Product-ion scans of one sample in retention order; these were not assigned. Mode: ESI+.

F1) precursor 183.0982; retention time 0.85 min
masses: [76.929, 84.916, 95.937, 100.933, 112.952, 115.963, 120.045, 129.091, 141.954, 142.956, 143.998, 151.040, 156.136, 167.103, 183.099]
heights: [0.046, 0.500, 0.423, 0.285, 0.308, 0.323, 0.331, 0.046, 0.431, 0.285, 0.269, 0.292, 0.338, 0.362, 1.000]

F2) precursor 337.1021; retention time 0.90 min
masses: [125.098, 223.134, 225.103, 268.261, 311.055, 315.077, 317.955, 321.240, 335.223, 337.106]
heights: [0.348, 0.262, 0.189, 0.195, 0.159, 0.329, 0.342, 0.201, 0.250, 1.000]

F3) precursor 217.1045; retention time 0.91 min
masses: [91.876, 155.138, 163.007, 171.073, 171.154, 195.015, 197.027, 198.023, 217.106]
heights: [0.244, 0.409, 0.383, 0.478, 0.096, 0.330, 0.296, 0.296, 1.000]

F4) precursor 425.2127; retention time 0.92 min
masses: [157.894, 291.079, 302.805, 365.207, 406.228, 418.906, 425.208]
heights: [0.099, 0.396, 0.315, 0.306, 0.297, 0.135, 1.000]

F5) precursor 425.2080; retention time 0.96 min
masses: [114.087, 138.068, 189.151, 233.974, 235.099, 238.001, 239.080, 321.214, 322.850, 331.204, 341.199, 357.206, 365.130, 371.287, 407.734, 425.210]
heights: [0.358, 0.422, 0.303, 0.321, 0.367, 0.220, 0.468, 0.183, 0.165, 0.229, 0.303, 0.275, 0.193, 0.147, 0.083, 1.000]

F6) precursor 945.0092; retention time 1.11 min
masses: [337.109, 381.104, 401.038, 431.865, 542.437, 602.954, 644.893, 810.762, 888.926, 913.916, 941.803, 942.769, 945.002]
heights: [0.974, 0.605, 0.921, 0.737, 0.842, 1.000, 0.737, 0.368, 0.711, 0.895, 0.500, 0.842, 1.000]

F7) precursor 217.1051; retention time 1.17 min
masses: [110.979, 111.090, 113.968, 176.999, 183.136, 197.033, 215.085, 215.173, 217.104]
heights: [0.265, 0.053, 0.265, 0.150, 0.310, 0.398, 0.664, 0.310, 1.000]

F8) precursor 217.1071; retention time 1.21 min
masses: [140.837, 156.960, 178.940, 181.929, 217.105]
heights: [0.054, 0.357, 0.428, 0.268, 1.000]

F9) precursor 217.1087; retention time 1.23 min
masses: [142.068, 151.944, 198.931, 199.097, 208.145, 217.108]
heights: [0.367, 0.209, 0.216, 0.273, 0.144, 1.000]

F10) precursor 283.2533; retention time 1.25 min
masses: [86.954, 88.105, 146.009, 157.125, 179.100, 201.989, 206.781, 209.189, 213.102, 213.122, 213.189, 224.110, 243.231, 247.771, 253.902, 263.167, 263.199, 265.247, 266.103, 281.148, 281.726]
heights: [0.508, 0.542, 0.966, 1.000, 0.678, 0.763, 0.102, 0.492, 0.627, 0.542, 0.576, 0.288, 0.492, 0.695, 0.983, 0.254, 0.576, 0.814, 0.559, 0.814, 0.271]

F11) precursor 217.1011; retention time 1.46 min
masses: [143.999, 198.996, 199.952, 203.136, 217.102]
heights: [0.316, 0.382, 0.265, 0.140, 1.000]

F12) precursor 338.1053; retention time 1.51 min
masses: [92.072, 111.977, 204.999, 228.054, 271.006, 277.191, 285.722, 290.882, 293.103, 298.075, 313.207, 320.815, 331.958, 334.101, 336.119]
heights: [0.744, 0.884, 0.233, 0.768, 0.791, 1.000, 0.860, 0.884, 0.768, 0.465, 0.768, 0.698, 0.674, 0.372, 1.000]

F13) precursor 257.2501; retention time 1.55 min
masses: [80.977, 103.073, 117.089, 131.109, 135.056, 136.946, 149.094, 149.135, 152.039, 155.110, 186.155, 200.927, 201.189, 213.061, 213.913, 217.952, 219.061, 221.028, 227.150, 236.187, 237.105, 237.219, 239.080, 239.142, 239.161, 240.158, 244.032, 255.115]
heights: [0.562, 0.687, 0.937, 1.000, 0.979, 0.895, 0.854, 0.646, 0.854, 0.875, 0.937, 0.958, 0.562, 0.729, 0.979, 1.000, 0.812, 0.937, 0.895, 0.937, 0.937, 0.812, 0.666, 0.958, 0.916, 0.958, 0.771, 0.625]

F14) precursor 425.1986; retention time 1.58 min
masses: [102.052, 139.043, 179.980, 197.139, 229.062, 257.802, 296.188, 313.203, 343.147, 387.111, 388.149, 403.121, 404.861]
heights: [0.735, 0.469, 0.959, 1.000, 0.633, 0.122, 0.674, 0.490, 0.245, 0.674, 0.368, 0.551, 0.735]

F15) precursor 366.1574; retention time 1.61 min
masses: [205.130, 208.036, 229.873, 300.917, 325.190, 364.215]
heights: [1.000, 0.232, 0.840, 0.607, 0.822, 0.339]

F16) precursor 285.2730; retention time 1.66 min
masses: [105.069, 112.997, 113.060, 132.971, 149.949, 159.140, 161.061, 161.180, 167.026, 173.149, 179.169, 182.988, 187.170, 193.997, 201.933, 205.176, 224.104, 224.978, 229.213, 236.906, 244.885, 247.242, 283.161, 285.275]
heights: [0.387, 0.469, 0.414, 0.333, 0.126, 0.432, 0.315, 0.207, 0.342, 0.342, 0.171, 0.333, 0.279, 0.297, 0.180, 0.504, 0.243, 0.406, 0.378, 0.234, 0.324, 0.324, 0.099, 1.000]

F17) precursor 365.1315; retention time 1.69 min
masses: [130.866, 138.015, 188.908, 233.068, 247.797, 251.101, 251.129, 254.973, 256.803, 267.251, 273.966, 277.987, 285.278, 295.826, 298.753, 324.268, 338.686, 341.222, 345.323, 359.245, 362.337, 365.136]
heights: [0.042, 0.042, 0.017, 0.099, 0.079, 0.048, 0.116, 0.096, 0.125, 0.122, 0.190, 0.159, 0.145, 0.133, 0.122, 0.113, 0.122, 0.091, 0.079, 0.113, 0.054, 1.000]

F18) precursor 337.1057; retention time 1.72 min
masses: [225.157, 261.916, 295.018, 322.314, 337.105]
heights: [0.266, 0.309, 0.353, 0.194, 1.000]

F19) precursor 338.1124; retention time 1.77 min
masses: [81.077, 141.971, 158.107, 177.977, 199.061, 214.062, 219.070, 231.046, 247.048, 251.081, 261.133, 276.800, 292.909, 301.877, 334.014, 335.219, 335.251, 338.111]
heights: [0.746, 0.715, 0.476, 0.095, 0.492, 0.619, 0.841, 0.698, 0.635, 0.556, 0.667, 0.508, 0.397, 0.572, 0.317, 1.000, 0.492, 0.889]

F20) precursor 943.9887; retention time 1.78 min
masses: [183.101, 265.221, 372.973, 515.238, 647.408, 652.050, 670.933, 716.439, 907.022, 921.991, 923.907, 925.009, 943.993]
heights: [0.059, 0.143, 0.114, 0.092, 0.022, 0.150, 0.114, 0.220, 0.106, 0.081, 0.051, 0.088, 1.000]

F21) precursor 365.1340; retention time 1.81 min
masses: [123.042, 183.101, 185.121, 205.078, 229.032, 318.932, 365.133]
heights: [0.125, 0.078, 0.080, 0.111, 0.086, 0.136, 1.000]

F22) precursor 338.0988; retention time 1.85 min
masses: [114.975, 182.934, 190.962, 191.840, 209.866, 225.136, 292.677, 295.137, 327.142]
heights: [0.729, 0.542, 0.125, 1.000, 0.792, 0.750, 0.917, 0.729, 0.813]

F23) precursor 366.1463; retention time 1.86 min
masses: [108.125, 137.851, 223.062, 293.962, 304.039, 321.129, 341.258, 347.155, 349.135]
heights: [0.491, 0.737, 0.754, 0.649, 0.702, 0.439, 1.000, 0.351, 0.790]

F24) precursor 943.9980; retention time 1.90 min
masses: [334.137, 353.051, 525.617, 599.913, 632.839, 643.367, 644.009, 662.822, 672.930, 685.222, 698.261, 706.770, 716.492, 720.899, 727.396, 766.278, 799.095, 801.995, 900.386, 916.366, 940.814, 941.473, 941.650, 943.995]
heights: [0.195, 0.117, 0.190, 0.132, 0.054, 0.205, 0.098, 0.210, 0.176, 0.176, 0.224, 0.098, 0.234, 0.146, 0.102, 0.102, 0.171, 0.161, 0.029, 0.098, 0.263, 0.146, 0.122, 1.000]

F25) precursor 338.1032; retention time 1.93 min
masses: [151.074, 212.048, 247.036, 254.905, 277.051, 314.850, 317.228, 321.082, 334.093, 338.099]
heights: [0.772, 0.930, 0.667, 0.105, 0.561, 0.421, 0.386, 0.403, 0.211, 1.000]

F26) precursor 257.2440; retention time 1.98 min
masses: [97.960, 111.118, 147.947, 173.157, 191.178, 197.114, 198.250, 213.157, 215.071, 257.243]
heights: [0.413, 0.215, 0.479, 0.223, 0.463, 0.165, 0.430, 0.314, 0.355, 1.000]

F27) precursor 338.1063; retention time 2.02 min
masses: [135.124, 156.198, 191.973, 194.968, 205.264, 209.063, 244.988, 245.024, 266.253, 273.160, 279.273, 280.875, 281.943, 293.185, 304.317, 316.956, 319.156, 336.218, 338.103]
heights: [0.662, 0.297, 0.311, 0.513, 0.541, 0.446, 0.554, 0.771, 0.392, 0.595, 0.216, 0.379, 0.554, 0.446, 0.595, 0.554, 0.446, 0.473, 1.000]

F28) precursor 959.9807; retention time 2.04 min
masses: [251.303, 291.120, 355.325, 416.913, 426.929, 427.723, 453.014, 539.586, 592.774, 721.831, 758.755, 762.301, 766.494, 829.407, 850.960, 865.648, 872.025, 907.071, 907.370, 915.639, 936.736, 945.657, 945.804, 950.259, 958.025, 959.980]
heights: [0.095, 0.248, 0.146, 0.146, 0.102, 0.088, 0.328, 0.234, 0.190, 0.219, 0.131, 0.350, 0.299, 0.161, 0.248, 0.292, 0.131, 0.387, 0.299, 0.226, 0.314, 0.175, 0.109, 0.314, 0.277, 1.000]

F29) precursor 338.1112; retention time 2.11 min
masses: [79.017, 107.966, 149.007, 164.900, 244.988, 296.737, 319.092, 320.235, 338.110]
heights: [0.358, 0.333, 0.778, 0.407, 0.654, 0.198, 0.728, 0.370, 1.000]

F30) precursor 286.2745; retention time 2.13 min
masses: [107.091, 125.104, 131.977, 151.140, 151.165, 159.139, 192.180, 192.975, 193.158, 193.997, 245.047, 250.067, 251.063, 252.962, 259.070, 262.999, 268.270, 284.277, 286.277]
heights: [1.000, 0.641, 0.500, 0.391, 0.703, 0.922, 0.781, 0.547, 0.625, 0.703, 0.641, 0.688, 0.469, 0.344, 0.672, 0.547, 0.469, 0.266, 0.469]

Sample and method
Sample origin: Homo sapiens
MS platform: maXis
Preparation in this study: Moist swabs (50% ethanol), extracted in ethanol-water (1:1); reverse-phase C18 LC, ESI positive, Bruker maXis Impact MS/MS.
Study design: Skin swabs from many body sites of two healthy volunteers were analysed by LC-MS/MS to map the molecular composition of the skin surface in 3D. Beauty products used by the subjects and blanks are also included.
This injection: clinical group: healthy; extract: ethanol-water (1:1); material: skin swab; method: electrospray ionization (positive), C18 reverse phase, maXis Impact
Dataset: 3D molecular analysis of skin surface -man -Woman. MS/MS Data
